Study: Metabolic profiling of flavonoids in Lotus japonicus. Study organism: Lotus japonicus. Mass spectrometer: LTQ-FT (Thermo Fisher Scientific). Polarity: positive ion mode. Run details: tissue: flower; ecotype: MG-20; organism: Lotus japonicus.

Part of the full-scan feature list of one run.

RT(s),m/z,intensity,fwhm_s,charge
453,610.272,1.0e4,98,-
453,300.059,8.3e3,28,-
453,374.557,6.9e3,34,3
453,379.881,6.9e3,30,-
453,224.186,4.7e3,40,-
453,367.235,2.9e3,31,-
453,609.259,2.9e3,24,-
457,266.232,2.1e4,27,-
457,1146.755,1.9e4,111,1
457,304.641,1.7e4,113,2
457,561.832,1.3e4,186,-
457,376.033,1.3e4,62,-
457,570.831,9.5e3,74,-
457,250.209,6.5e3,55,-
457,559.368,6.2e3,24,-
460,365.106,2.1e4,43,-
460,294.264,1.3e4,38,-
460,271.188,1.2e4,20,-
460,562.839,8.6e3,172,-
460,405.203,5.4e3,41,-
464,308.091,2.6e4,43,-
464,379.039,1.6e4,78,-
464,381.074,8.1e3,20,-
464,374.566,6.2e3,47,-
468,249.206,3.5e4,47,-
468,266.232,2.4e4,20,-
468,367.230,3.7e3,90,-
472,287.162,1.6e4,63,-
472,570.830,1.2e4,116,-
472,380.028,5.6e3,47,-
472,1121.731,4.9e3,24,-
476,1118.681,7.3e3,116,-
484,460.203,1.1e4,28,-
484,348.069,7.9e3,24,-
488,1218.774,1.3e4,24,1
488,613.321,8.6e3,100,-
488,1124.609,4.8e3,32,-
488,559.865,3.6e3,20,-
492,366.285,2.4e4,24,1
492,324.238,7.0e3,16,-
496,540.612,7.0e3,44,-
496,322.259,6.4e3,32,-
496,207.159,4.9e3,60,-
496,374.878,2.6e3,24,-
500,294.264,1.7e4,88,-
504,224.185,4.7e3,28,-
504,1142.613,4.6e3,28,-
508,379.886,8.7e3,178,-
508,550.842,8.1e3,56,2
508,277.068,5.8e3,28,-
508,203.094,4.5e3,221,-
512,627.175,1.3e4,92,-
512,378.030,1.1e4,36,-
512,551.855,9.7e3,52,-
512,1119.684,5.7e3,126,-
512,284.912,3.8e3,104,-
516,287.162,1.6e4,24,-
516,405.459,8.0e3,139,-
520,809.398,8.2e3,52,-
520,379.882,7.9e3,120,3
524,249.206,4.2e4,48,-
524,569.827,3.6e4,157,2
524,271.188,1.1e4,76,-
524,562.850,4.5e3,76,-
528,569.819,1.7e4,145,-
528,380.028,4.7e3,44,-
528,332.095,4.0e3,28,-
528,249.213,2.4e3,32,-
532,266.232,2.4e4,28,1
532,235.181,1.9e4,92,-
532,348.069,1.8e4,64,-
532,378.030,9.7e3,29,-
532,562.842,7.0e3,201,-
532,1140.578,4.9e3,100,-
536,380.216,5.1e3,150,-
536,1126.638,3.8e3,36,-
540,391.285,7.0e3,185,-
540,405.212,6.5e3,64,-
540,314.091,6.4e3,72,-
540,1123.605,6.2e3,100,-
540,224.185,4.1e3,37,-
540,374.901,3.6e3,37,-
548,379.890,8.0e3,160,3
548,236.113,4.6e3,48,-
552,570.329,2.2e4,64,-
552,1139.576,6.7e3,92,-
552,284.916,4.4e3,120,-
557,249.206,4.1e4,28,-
557,266.233,2.1e4,24,-
557,365.105,8.5e3,16,-
557,559.362,6.3e3,120,-
561,271.188,1.3e4,43,-
561,235.180,1.3e4,39,-
561,551.846,3.5e3,36,-
564,739.263,9.2e3,16,-
564,405.203,8.6e3,28,-
564,374.563,5.6e3,102,-
564,1139.577,5.1e3,34,-
564,405.454,4.9e3,154,-
569,287.162,1.7e4,24,-
573,365.106,1.3e4,121,-
577,816.985,7.1e3,23,-
577,367.235,3.8e3,82,-
580,374.893,5.9e3,147,-
580,230.990,4.5e3,23,-
588,224.185,6.7e3,22,-
591,271.188,7.9e3,43,-
595,376.033,1.3e4,27,-
595,215.016,8.3e3,23,-
595,207.159,6.4e3,141,-
595,559.865,3.7e3,63,-
599,235.181,1.9e4,70,-
599,308.021,1.8e4,12,-
599,294.264,1.4e4,38,-
599,203.096,4.2e3,34,-
603,230.990,2.5e4,20,-
603,1102.659,1.9e4,271,-
603,377.042,1.5e4,50,-
603,407.044,1.2e4,20,-
603,404.035,1.1e4,23,-
603,437.973,9.7e3,27,-
603,615.023,9.0e3,39,-
603,438.981,8.7e3,27,-
603,383.066,7.8e3,34,-
603,811.396,7.1e3,39,-
603,374.896,5.2e3,202,-
607,407.031,2.4e4,31,-
607,599.058,1.7e4,23,-
607,305.142,6.7e3,62,-
607,601.110,5.8e3,12,-
607,380.027,4.6e3,66,-
611,1104.707,1.5e4,35,-
611,215.016,1.2e4,16,-
611,573.098,7.8e3,105,-
614,249.206,3.9e4,50,-
614,409.020,1.7e4,31,-
614,603.072,1.5e4,101,-
614,405.212,5.6e3,27,-
618,304.641,1.5e4,210,-
618,765.126,1.3e4,46,-
618,367.230,5.2e3,114,-
618,374.892,4.1e3,31,-
622,814.989,1.5e4,43,-
626,266.233,2.1e4,70,-
626,1142.660,1.2e4,35,-
626,271.188,9.4e3,23,-
626,365.101,2.8e3,55,-
630,374.558,5.2e3,223,-
634,381.133,2.5e4,27,-
634,381.036,6.5e3,47,-
638,551.352,3.4e4,94,2
638,540.613,1.2e4,47,-
638,816.986,1.2e4,55,-
638,287.162,1.1e4,27,-
638,378.030,1.0e4,63,-
638,557.120,8.7e3,55,-
642,562.334,1.2e4,218,-
642,308.021,7.0e3,24,-
642,374.565,6.4e3,59,-
642,305.142,5.7e3,83,-
646,250.209,8.3e3,51,-
646,559.864,5.0e3,105,-
646,812.992,5.0e3,35,-
646,915.214,4.9e3,35,-
650,1120.730,1.4e4,95,-
650,818.983,8.2e3,47,-
654,615.036,2.8e4,32,-
654,230.990,9.0e3,16,-
654,613.321,7.8e3,78,-
654,332.134,6.0e3,48,-
654,587.095,5.6e3,32,-
654,559.366,4.3e3,35,-
654,551.845,3.1e3,36,-
658,562.334,1.3e4,99,-
658,409.020,1.2e4,24,-
658,540.947,8.8e3,55,-
658,367.236,4.7e3,91,-
658,360.146,3.1e3,63,-
662,235.180,1.5e4,28,-
662,314.091,7.9e3,24,-
662,559.362,6.4e3,56,-
662,215.016,4.8e3,24,-
666,810.393,1.6e4,259,-
666,1125.642,1.0e4,264,1
666,1105.709,3.5e3,40,-
669,287.162,1.1e4,28,-
669,307.083,5.6e3,55,-
669,1101.626,4.2e3,36,-
673,348.069,8.5e3,48,-
673,305.142,5.1e3,117,-
677,266.233,2.3e4,75,-
677,271.188,1.3e4,48,-
681,249.206,4.0e4,71,1
681,294.264,1.4e4,48,-
681,380.221,3.6e3,43,-
685,236.113,5.3e3,40,-
685,224.186,3.9e3,52,-
689,569.818,1.1e4,36,-
689,405.459,8.4e3,130,-
697,280.114,1.2e4,20,-
697,360.150,1.1e4,20,-
701,569.819,1.2e4,66,-
701,333.060,1.2e4,28,-
701,378.030,1.0e4,38,-
701,379.890,6.5e3,83,3
701,203.095,3.8e3,96,-
701,280.922,2.5e3,24,-
705,379.886,6.6e3,113,3
709,1142.659,2.5e4,102,1
709,271.188,8.9e3,16,-
709,818.414,8.3e3,48,-
709,349.032,5.7e3,26,-
709,1124.609,5.5e3,157,-
714,333.061,1.5e4,43,-
714,528.124,1.3e4,55,-
714,812.419,7.3e3,41,-
717,317.083,1.0e4,51,-
717,374.557,7.5e3,144,-
720,1139.609,3.5e4,231,1
720,569.827,3.2e4,255,2
720,280.114,1.5e4,29,-
720,380.301,1.4e4,18,-
720,480.106,1.4e4,44,-
720,570.321,9.1e3,84,-
720,240.057,7.5e3,40,-
720,306.580,7.4e3,25,-
720,379.883,7.1e3,94,-
720,1127.690,5.7e3,51,-
720,374.900,5.0e3,191,-
723,266.233,1.1e4,42,-
723,333.070,8.1e3,40,-
723,271.188,7.5e3,28,-
723,240.058,5.6e3,28,-
723,379.881,5.2e3,64,-
723,1140.581,3.6e3,57,-
727,295.114,2.0e4,28,-
731,318.099,8.2e3,44,-
731,609.258,3.8e3,18,-
734,280.158,2.3e4,22,-
734,313.588,1.1e4,31,-
734,380.223,4.8e3,71,-
734,280.919,3.3e3,63,-
738,380.027,4.5e3,63,-
738,240.056,4.3e3,36,-
738,313.587,4.3e3,52,-
741,374.565,7.3e3,123,-
741,1109.662,6.5e3,187,-
745,562.836,3.3e3,18,-
748,443.250,7.6e3,18,-
752,419.705,1.1e4,33,2
752,378.030,1.1e4,33,-
752,367.229,5.7e3,68,-
752,616.888,4.6e3,19,-
756,338.254,2.9e4,33,-
756,616.397,1.1e4,22,2
756,551.344,7.6e3,87,2
756,305.143,5.7e3,64,-
756,338.250,5.4e3,15,-
756,458.224,5.4e3,15,-
759,778.299,2.2e4,33,-
759,474.219,1.8e4,36,-
759,335.029,8.6e3,19,-
759,476.216,8.0e3,11,-
759,203.095,4.3e3,65,-
759,419.699,4.1e3,29,-
763,377.042,1.7e4,154,-
763,779.257,8.1e3,34,-
763,609.259,5.5e3,34,-
763,811.396,4.7e3,52,-
763,1103.213,4.1e3,30,-
767,1101.656,3.3e4,353,-
767,559.361,8.8e3,15,-
771,235.180,2.0e4,75,-
771,814.989,1.9e4,42,-
771,816.986,1.5e4,34,-
771,685.160,1.4e4,34,-
771,360.150,9.9e3,85,-
771,436.086,8.5e3,19,-
771,365.105,8.4e3,57,-
771,271.188,8.3e3,19,-
771,420.111,8.3e3,23,-
771,1118.681,7.6e3,108,-
771,414.235,7.0e3,27,-
771,367.235,5.1e3,46,-
771,818.915,4.9e3,19,-
771,1146.707,4.9e3,19,-
771,376.055,4.1e3,34,-
775,664.230,2.9e4,34,1
775,379.039,1.5e4,41,-
775,746.329,1.3e4,124,1
775,266.233,1.2e4,19,-
775,562.334,1.0e4,72,-
775,704.225,9.5e3,19,-
775,380.027,5.9e3,79,-
775,670.189,4.3e3,19,-
778,380.032,2.9e4,117,-
778,483.066,2.8e4,45,-
778,304.641,1.9e4,162,-
778,540.612,1.1e4,42,-
778,321.040,7.9e3,30,-
778,387.224,7.1e3,27,-
778,250.209,6.4e3,42,-
778,1121.733,5.0e3,64,-
782,1146.755,3.2e4,42,1
782,378.031,1.5e4,54,-
782,335.029,1.1e4,27,-
782,1119.683,6.6e3,46,-
786,550.842,1.3e4,107,-
786,223.479,5.9e3,23,-
786,1139.577,3.9e3,46,-
790,809.397,9.0e3,34,-
790,405.211,5.6e3,23,-
790,367.570,3.9e3,35,-
794,551.336,4.8e3,72,-
798,1234.799,2.2e4,31,-
798,474.218,1.9e4,27,-
798,279.155,1.5e4,23,-
798,203.093,3.6e3,79,-
801,338.254,2.4e4,23,-
801,460.241,9.9e3,31,-
801,291.085,6.7e3,30,-
801,616.396,6.6e3,35,2
805,382.207,3.1e4,23,-
805,778.299,2.6e4,27,-
805,384.223,2.1e4,27,-
805,314.091,1.7e4,19,-
805,313.587,4.9e3,23,-
809,671.201,3.4e4,31,-
809,434.202,2.1e4,34,-
809,687.175,1.6e4,35,-
809,379.039,1.5e4,67,-
809,781.273,1.5e4,42,-
809,275.110,7.4e3,30,-
813,666.246,2.4e4,39,-
813,649.219,1.9e4,42,-
813,271.188,1.4e4,27,-
813,376.033,1.2e4,23,-
813,524.198,1.1e4,53,-
813,638.198,1.1e4,16,-
813,405.459,9.2e3,94,-
813,570.320,8.4e3,60,-
813,305.143,6.4e3,86,-
813,1143.664,6.0e3,38,-
817,432.187,2.3e4,30,1
817,627.162,8.9e3,30,-
817,818.412,6.7e3,49,-
817,268.139,6.5e3,26,-
817,313.588,5.1e3,23,-
821,828.278,3.1e4,26,1
824,266.233,2.3e4,48,-
824,269.107,1.5e4,15,-
824,280.919,5.5e3,109,-
824,380.216,3.9e3,26,-
828,271.188,1.6e4,29,-
828,266.230,8.7e3,32,-
832,1124.641,3.9e4,301,1
832,374.561,9.6e3,107,3
832,562.835,6.3e3,77,-
832,203.095,5.3e3,64,-
832,280.922,3.5e3,26,-
835,249.206,4.2e4,37,-
835,914.300,1.8e4,32,-
835,1124.608,6.0e3,94,-
839,207.159,4.9e3,40,-
839,1142.612,3.3e3,25,-
842,916.317,2.1e4,21,-
842,287.162,8.3e3,52,-
842,269.100,4.9e3,18,-
846,818.914,7.3e3,74,-
846,322.096,6.8e3,17,-
846,322.102,2.9e3,17,-
853,551.855,1.7e4,21,-
853,386.290,1.7e4,33,-
853,645.707,1.1e4,14,-
853,250.209,8.4e3,49,-
853,360.150,5.2e3,41,-
853,1139.578,5.2e3,19,-
857,388.197,9.2e3,13,-
857,207.159,7.2e3,9,-
857,609.259,4.3e3,67,-
857,1238.726,4.2e3,23,-
859,266.233,3.0e4,12,-
859,663.173,2.6e4,24,1
859,446.152,2.5e4,31,-
859,271.188,2.1e4,18,-
859,294.264,1.4e4,52,-
859,268.139,1.1e4,30,-
859,641.167,6.5e3,17,-
859,213.729,4.7e3,21,-
859,663.159,3.8e3,16,-
859,380.218,3.1e3,19,-
862,320.596,2.8e4,24,1
862,322.097,2.2e4,17,-
862,679.139,1.9e4,28,-
862,235.181,1.6e4,79,-
862,320.593,1.1e4,27,-
862,305.143,7.2e3,60,-
862,213.731,5.2e3,21,-
865,644.197,2.8e4,43,2
865,249.204,1.2e4,8,-
